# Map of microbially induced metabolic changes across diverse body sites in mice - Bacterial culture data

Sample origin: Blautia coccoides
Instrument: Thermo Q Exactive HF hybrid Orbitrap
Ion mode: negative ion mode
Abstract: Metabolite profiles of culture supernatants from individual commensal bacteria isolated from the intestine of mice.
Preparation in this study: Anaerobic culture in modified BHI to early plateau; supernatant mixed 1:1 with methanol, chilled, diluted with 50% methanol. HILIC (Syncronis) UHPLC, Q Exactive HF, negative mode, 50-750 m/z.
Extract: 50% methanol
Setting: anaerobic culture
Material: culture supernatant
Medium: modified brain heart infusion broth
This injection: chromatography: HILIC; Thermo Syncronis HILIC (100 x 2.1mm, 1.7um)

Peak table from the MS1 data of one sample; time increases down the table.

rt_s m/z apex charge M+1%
101 172.006 7.3e4 - -
101 116.995 4.6e4 - -
101 100.914 3.9e4 - -
101 184.061 2.3e4 1 12
101 101.006 1.3e4 - -
101 102.937 3.3e4 - -
101 268.025 1.5e4 - -
101 271.042 1.1e4 - -
101 470.147 1.0e4 - -
101 224.016 1.0e4 - -
102 100.952 4.3e4 1 9
102 281.853 2.1e4 - -
102 230.959 1.7e4 - -
103 277.859 6.4e4 - -
103 279.856 5.7e4 - -
103 190.964 2.7e4 - -
103 220.035 3.6e4 - -
103 271.931 3.4e4 - -
103 93.009 3.4e4 - -
103 117.007 2.8e4 - -
103 241.883 1.5e4 - -
104 117.028 5.1e4 - -
104 100.952 3.8e4 1 10
104 117.030 3.6e4 - -
104 117.026 3.4e4 - -
104 116.035 3.4e4 - -
105 273.977 2.6e4 - -
105 215.037 2.3e4 - -
106 73.017 2.1e4 - -
106 216.884 2.0e4 - -
106 287.956 1.3e4 - -
106 318.736 9.4e4 - -
106 166.053 5.8e4 - -
106 117.009 4.5e4 3 15
106 257.946 3.0e4 - -
106 279.008 2.6e4 - -
106 117.358 2.3e4 - -
106 116.681 2.0e4 - -
106 229.936 1.7e4 - -
106 116.713 1.7e4 - -
106 325.183 1.6e4 - -
106 311.167 1.5e4 - -
106 120.996 1.2e4 - -
106 98.949 1.2e4 - -
106 300.937 1.1e4 - -
107 117.010 4.5e4 - -
107 200.941 1.6e4 - -
107 232.938 1.5e4 - -
107 226.799 1.1e4 - -
107 59.996 1.0e4 - -
108 117.358 1.7e4 - -
108 294.982 1.1e4 - -
108 155.939 2.2e4 - -
108 413.008 1.1e4 - -
109 100.012 5.8e4 - -
109 117.918 2.4e4 - -
109 215.936 2.2e4 - -
109 216.884 2.2e4 - -
109 274.004 1.7e4 - -
110 117.011 5.5e4 1 6
110 415.159 1.3e4 - -
110 202.035 1.1e4 - -
110 100.926 1.0e4 - -
111 198.933 4.4e4 - -
111 298.964 2.8e4 - -
111 232.931 2.7e4 - -
111 397.034 2.0e4 - -
111 236.917 1.7e4 - -
111 117.326 1.7e4 - -
111 274.999 1.2e4 - -
111 136.974 1.2e4 - -
111 338.850 1.1e4 - -
111 100.952 3.6e4 - -
111 96.960 2.2e4 - -
111 117.353 1.8e4 - -
111 226.801 1.7e4 - -
111 232.934 1.5e4 - -
111 238.925 1.5e4 - -
111 124.954 1.4e4 - -
112 317.967 5.4e4 - -
112 235.045 4.4e4 - -
112 93.009 2.5e4 - -
112 116.686 2.0e4 - -
113 288.964 3.2e4 - -
113 116.681 3.2e4 - -
113 117.358 3.0e4 - -
113 356.951 1.6e4 - -
113 100.926 1.3e4 - -
113 117.008 5.1e4 - -
113 117.010 4.9e4 - -
113 226.071 3.3e4 - -
113 61.988 2.3e4 - -
113 154.943 1.6e4 - -
114 296.966 5.5e4 - -
114 100.914 2.9e4 - -
114 137.966 2.5e4 - -
114 333.962 2.1e4 - -
114 174.977 1.9e4 - -
114 128.928 1.6e4 - -
114 117.025 6.2e4 3 33
